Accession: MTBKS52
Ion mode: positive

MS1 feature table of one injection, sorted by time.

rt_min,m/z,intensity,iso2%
6.05,701.220,2.1e1,-
6.05,182.988,1.9e1,-
6.05,128.956,4.4e1,-
6.06,201.010,2.0e1,-
6.06,169.984,1.2e1,-
6.06,433.251,1.2e1,-
6.06,661.201,1.2e1,-
6.07,776.216,2.7e1,-
6.08,155.004,3.8e1,-
6.08,158.008,2.4e1,-
6.08,112.016,2.1e1,-
6.09,114.972,1.3e1,-
6.11,185.990,1.0e1,-
6.11,715.214,1.4e1,-
6.12,331.090,4.0e1,-
6.12,509.159,1.7e1,-
6.13,110.021,2.0e1,-
6.17,102.091,2.1e1,-
6.18,821.202,1.0e1,-
6.19,177.064,1.3e1,-
6.20,478.165,2.0e1,-
6.21,177.058,1.3e1,-
6.22,155.003,3.4e1,-
6.22,159.970,1.2e1,-
6.23,115.078,3.2e1,-
6.23,643.175,1.5e1,-
6.24,186.962,3.5e1,-
6.26,111.983,1.4e1,-
6.27,316.168,3.3e1,-
6.28,690.232,4.1e1,-
6.29,509.150,3.8e1,-
6.30,527.164,1.4e1,-
6.31,481.328,3.6e1,-
6.31,331.095,2.5e1,-
6.32,179.146,2.6e1,-
6.32,201.014,2.1e1,-
6.32,161.137,1.7e1,-
6.32,771.229,1.0e1,-
6.33,179.150,3.5e1,-
6.33,159.976,1.2e1,-
6.34,114.973,1.2e1,-
6.34,848.248,1.1e1,-
6.35,613.163,3.0e1,-
6.35,643.372,1.8e1,-
6.36,130.970,4.4e1,-
6.36,457.124,3.5e1,-
6.36,442.268,3.2e1,-
6.37,478.160,3.6e1,-
6.38,479.152,2.2e1,-
6.38,142.962,1.2e1,-
6.38,182.988,2.1e1,-
6.38,574.174,1.3e1,-
6.39,559.183,4.0e1,-
6.39,177.061,2.9e1,-
6.40,556.159,2.6e1,-
6.41,778.248,4.4e1,-
6.41,281.234,1.7e1,-
6.43,185.993,1.3e1,-
6.43,418.082,1.2e1,-
6.43,555.175,1.0e1,-
6.45,111.525,1.2e1,-
6.46,729.218,5.7e1,-
6.46,130.971,4.5e1,-
6.47,112.019,2.9e1,-
6.47,166.088,1.3e1,-
6.48,128.953,3.8e1,-
6.48,102.094,2.9e1,-
6.48,186.960,2.8e1,-
6.48,130.013,1.3e1,-
6.49,112.963,1.1e1,-
6.49,115.968,1.1e1,-
6.51,111.985,1.6e1,-
6.52,100.510,1.7e1,-
6.53,169.979,1.5e1,-
6.59,155.001,3.2e1,-
6.60,114.969,1.5e1,-
6.61,110.019,1.8e1,-
6.61,139.988,1.7e1,-
6.65,549.312,4.1e1,-
6.65,567.319,2.6e1,-
6.65,513.312,1.3e1,-
6.66,128.955,4.9e1,-
6.66,130.971,4.8e1,-
6.66,159.973,1.5e1,-
6.66,143.961,1.3e1,-
6.66,568.343,1.2e1,-
6.67,139.991,1.9e1,-
6.72,838.291,1.4e1,-
6.72,142.967,1.3e1,-
6.75,169.977,1.6e1,-
6.76,803.245,1.1e1,-
6.78,112.964,1.3e1,-
6.78,111.525,1.0e1,-
6.81,356.107,1.5e1,-
6.81,159.971,1.4e1,-
6.82,102.095,1.8e1,-
6.82,185.988,1.7e1,-
6.82,142.965,1.1e1,-
6.83,201.012,2.4e1,-
6.86,158.010,2.2e1,-
6.87,114.973,1.3e1,-
6.89,111.520,1.0e1,-
6.90,185.991,1.7e1,-
6.90,145.937,1.4e1,-
6.91,139.970,1.2e1,-
6.91,112.963,1.2e1,-
6.93,186.964,3.7e1,-
6.93,241.890,1.3e1,-
6.94,159.974,1.4e1,-
6.95,155.001,3.6e1,-
6.96,115.968,1.9e1,-
6.97,186.960,3.3e1,-
6.97,102.092,2.3e1,-
6.98,184.990,1.0e1,-
6.98,1461.618,3.1e1,-
6.99,1462.294,1.1e1,-
7.00,110.020,2.3e1,-
7.00,111.981,1.7e1,-
7.00,600.311,1.6e1,-
7.01,100.511,2.0e1,-
7.01,143.965,1.3e1,-
7.01,241.885,1.3e1,-
7.02,182.984,2.7e1,-
7.02,291.204,1.6e1,-
7.03,497.150,5.9e1,-
7.03,599.315,4.7e1,-
7.03,241.890,1.4e1,-
7.03,491.139,1.2e1,-
7.04,139.987,1.9e1,-
7.04,102.095,2.3e1,-
7.05,185.993,2.1e1,-
7.06,201.011,2.3e1,-
7.07,186.965,3.3e1,-
7.07,430.012,1.8e1,-
7.08,112.019,4.2e1,-
7.09,112.959,1.0e1,-
7.09,143.959,1.5e1,-
7.10,114.979,1.0e1,-
7.11,713.222,2.7e1,-
7.11,135.119,2.4e1,-
7.11,184.990,1.3e1,-
7.12,177.128,3.6e1,-
7.12,111.986,1.4e1,-
7.14,360.281,5.2e1,-
7.14,201.008,2.2e1,-
7.15,163.048,1.4e1,-
7.15,505.359,3.3e1,-
7.15,764.296,1.6e1,-
7.15,121.103,1.1e1,-
7.16,159.122,4.2e1,-
7.16,692.366,2.2e1,-
7.16,169.983,1.2e1,-
7.16,775.309,1.1e1,-
7.17,196.150,2.9e1,-
7.17,1094.511,2.4e1,-
7.17,239.186,1.8e1,-
7.17,1096.505,1.7e1,-
7.17,604.429,1.7e1,-
7.18,346.266,5.1e1,-
7.18,708.376,4.3e1,-
7.18,307.095,4.1e1,-
7.18,367.184,4.0e1,-
7.18,1092.521,2.6e1,-
7.18,167.145,2.1e1,-
7.18,622.443,1.8e1,-
7.18,110.023,1.4e1,-
7.18,268.080,1.0e1,-
7.19,681.422,5.9e1,-
7.19,213.156,5.4e1,-
7.19,679.442,5.2e1,-
7.19,311.228,4.9e1,-
7.19,487.353,3.7e1,-
7.19,603.438,3.6e1,-
7.19,594.300,2.4e1,-
7.19,706.394,2.1e1,-
7.19,265.223,1.3e1,-
7.19,332.085,1.0e1,-
7.20,177.132,5.9e1,-
7.20,235.175,5.1e1,-
7.20,374.299,4.2e1,-
7.20,102.092,2.1e1,-
7.20,194.583,1.3e1,-
7.20,707.372,1.1e1,-
7.23,186.965,2.9e1,-
7.23,142.969,1.5e1,-
7.25,315.239,1.4e1,-
7.26,297.228,2.3e1,-
7.26,130.969,4.5e1,-
7.26,616.296,1.2e1,-
7.27,155.004,3.2e1,-
7.28,100.513,1.8e1,-
7.29,529.158,1.7e1,-
7.29,102.015,1.2e1,-
7.30,111.983,2.3e1,-
7.30,169.985,1.3e1,-
7.31,201.011,1.8e1,-
7.31,143.965,1.6e1,-
7.37,115.966,1.7e1,-
7.38,396.228,1.9e1,-
7.38,184.995,1.5e1,-
7.38,401.182,1.1e1,-
7.40,201.014,2.2e1,-
7.41,110.020,2.5e1,-
7.42,112.018,4.0e1,-
7.42,102.013,1.1e1,-
7.42,100.511,2.0e1,-
7.42,241.893,1.6e1,-
7.43,111.983,2.9e1,-
7.44,130.971,4.4e1,-
7.44,155.004,3.7e1,-
7.44,473.144,2.0e1,-
7.44,127.045,1.2e1,-
7.44,130.010,1.0e1,-
7.45,143.966,1.8e1,-
7.46,171.996,1.4e1,-
7.48,102.093,2.5e1,-
7.51,139.991,1.8e1,-
7.52,102.095,2.2e1,-
7.52,115.972,1.7e1,-
7.53,111.524,1.3e1,-
7.55,147.119,5.5e1,-
7.55,426.180,3.4e1,-
7.55,107.083,1.1e1,-
7.56,615.311,3.7e1,-
7.56,283.072,2.9e1,-
7.56,211.140,2.6e1,-
7.56,686.456,1.9e1,-
7.56,1100.553,1.9e1,-
7.56,583.341,1.1e1,-
7.56,114.970,1.1e1,-
7.57,718.414,5.4e1,-
7.57,159.122,4.7e1,-
7.57,696.403,1.9e1,-
7.57,115.969,1.4e1,-
7.58,267.073,4.2e1,-
7.58,171.110,2.4e1,-
7.58,123.117,1.7e1,-
7.58,297.245,1.7e1,-
7.60,1100.581,2.2e1,-
7.61,196.147,5.9e1,-
7.61,489.364,3.1e1,-
7.61,376.306,2.9e1,-
7.61,713.420,2.8e1,-
7.61,111.085,1.1e1,-
7.62,253.079,1.8e1,-
7.62,131.090,1.1e1,-
7.62,251.080,1.0e1,-
7.62,184.997,1.0e1,-
7.63,685.458,5.7e1,-
7.63,159.119,5.4e1,-
7.63,348.282,4.9e1,-
7.63,389.172,4.1e1,-
7.63,723.426,1.6e1,-
7.63,722.413,1.5e1,-
7.63,700.440,1.5e1,-
7.63,214.160,1.3e1,-
7.63,711.405,1.3e1,-
7.64,712.411,5.9e1,-
7.64,133.104,5.7e1,-
7.64,135.122,4.3e1,-
7.64,313.245,2.8e1,-
7.64,770.362,1.9e1,-
7.64,362.297,6.0e1,-
7.64,135.118,4.9e1,-
7.64,121.105,2.5e1,-
7.64,597.331,2.1e1,-
7.67,182.988,2.1e1,-
7.70,112.963,1.1e1,-
7.70,268.085,4.2e1,-
7.70,137.132,3.3e1,-
7.70,115.966,1.9e1,-
7.71,109.106,1.3e1,-
7.72,453.278,4.0e1,-
7.72,749.321,3.6e1,-
7.72,143.963,1.1e1,-
7.73,487.242,3.7e1,-
7.73,119.090,3.4e1,-
7.73,536.169,1.9e1,-
7.73,215.170,1.3e1,-
7.74,119.087,4.7e1,-
7.78,111.519,1.4e1,-
7.79,467.283,1.4e1,-
7.80,169.984,1.8e1,-
7.81,201.009,2.2e1,-
7.81,115.970,2.1e1,-
7.81,159.971,1.9e1,-
7.81,142.967,1.4e1,-
7.82,130.970,5.2e1,-
7.82,100.510,2.2e1,-
7.83,185.988,1.9e1,-
7.85,186.960,3.8e1,-
7.85,110.019,2.9e1,-
7.85,158.010,2.2e1,-
7.85,117.963,1.0e1,-
7.89,201.014,3.3e1,-
7.89,607.322,3.2e1,-
7.89,145.930,1.3e1,-
7.90,128.954,5.1e1,-
7.91,158.006,2.0e1,-
7.91,640.239,1.8e1,-
7.92,568.329,3.7e1,-
7.92,182.990,2.9e1,-
7.92,249.061,1.1e1,-
7.93,568.334,3.8e1,-
7.93,185.990,1.7e1,-
7.93,637.239,1.5e1,-
7.95,143.959,1.5e1,-
7.95,172.001,1.1e1,-
7.96,505.290,2.8e1,-
7.96,679.280,2.4e1,-
7.97,680.279,3.7e1,-
7.97,682.282,2.9e1,-
7.97,679.268,2.0e1,-
7.97,257.231,4.5e1,-
7.97,602.351,3.6e1,-
7.97,636.247,2.7e1,-
7.97,273.229,1.4e1,-
7.97,1463.693,1.0e1,-
7.97,284.262,9.9e0,-
8.00,100.511,2.6e1,-
8.00,102.094,2.4e1,-
8.00,532.320,1.7e1,-
8.01,299.250,2.1e1,-
8.01,529.283,1.9e1,-
8.01,637.250,1.8e1,-
8.02,155.004,3.7e1,-
8.02,201.010,2.9e1,-
8.04,186.963,4.4e1,-
8.04,115.969,2.2e1,-
8.04,142.965,1.1e1,-
8.04,130.014,1.0e1,-
8.06,111.524,1.4e1,-
8.07,185.992,1.3e1,-
8.08,130.971,5.4e1,-
8.10,110.020,3.1e1,-
8.11,557.178,2.1e1,-
8.13,111.983,2.1e1,-
8.13,156.979,1.1e1,-
8.14,139.995,2.0e1,-
8.17,149.027,1.6e1,-
8.18,159.973,1.4e1,-
8.19,241.889,1.8e1,-
8.19,114.075,1.5e1,-
8.19,100.509,2.9e1,-
8.19,115.967,2.3e1,-
8.19,185.985,1.5e1,-
8.19,172.001,1.2e1,-
8.19,117.970,1.0e1,-
8.21,158.007,2.3e1,-
8.21,111.522,1.6e1,-
8.21,467.283,1.3e1,-
8.22,112.962,1.3e1,-
8.23,130.008,1.2e1,-
8.24,155.001,3.9e1,-
8.24,114.973,1.2e1,-
8.27,228.203,3.9e1,-
8.29,241.893,1.6e1,-
8.29,211.170,1.0e1,-
8.31,303.899,1.3e1,-
8.32,114.973,1.1e1,-
8.33,143.964,1.7e1,-
8.34,112.962,1.6e1,-
8.35,115.969,2.5e1,-
8.35,100.013,1.2e1,-
8.38,155.003,3.6e1,-
8.38,299.244,1.4e1,-
8.39,110.022,2.6e1,-
8.40,182.984,2.6e1,-
8.40,111.520,1.7e1,-
8.41,185.991,2.1e1,-
8.42,159.971,2.0e1,-
8.49,186.963,4.4e1,-
8.49,258.891,1.3e1,-
8.50,112.018,5.5e1,-
8.51,111.988,2.1e1,-
8.52,102.096,1.7e1,-
8.53,111.524,1.6e1,-
8.53,112.962,1.4e1,-
8.53,142.969,1.2e1,-
8.55,265.101,1.3e1,-
8.55,117.966,1.2e1,-
8.56,182.988,2.9e1,-
8.57,303.893,1.2e1,-
8.58,143.964,1.8e1,-
8.60,128.958,4.4e1,-
8.62,185.986,1.7e1,-
8.62,102.097,1.6e1,-
8.63,201.013,3.5e1,-
8.63,241.893,1.9e1,-
8.64,111.522,1.9e1,-
8.64,169.980,1.8e1,-
8.65,130.968,5.4e1,-
8.65,128.956,5.4e1,-
8.66,112.961,1.8e1,-
8.66,113.018,1.1e1,-
8.66,183.996,1.0e1,-
8.68,185.982,1.5e1,-
8.68,159.972,1.3e1,-
8.68,130.972,4.1e1,-
8.68,182.983,2.7e1,-
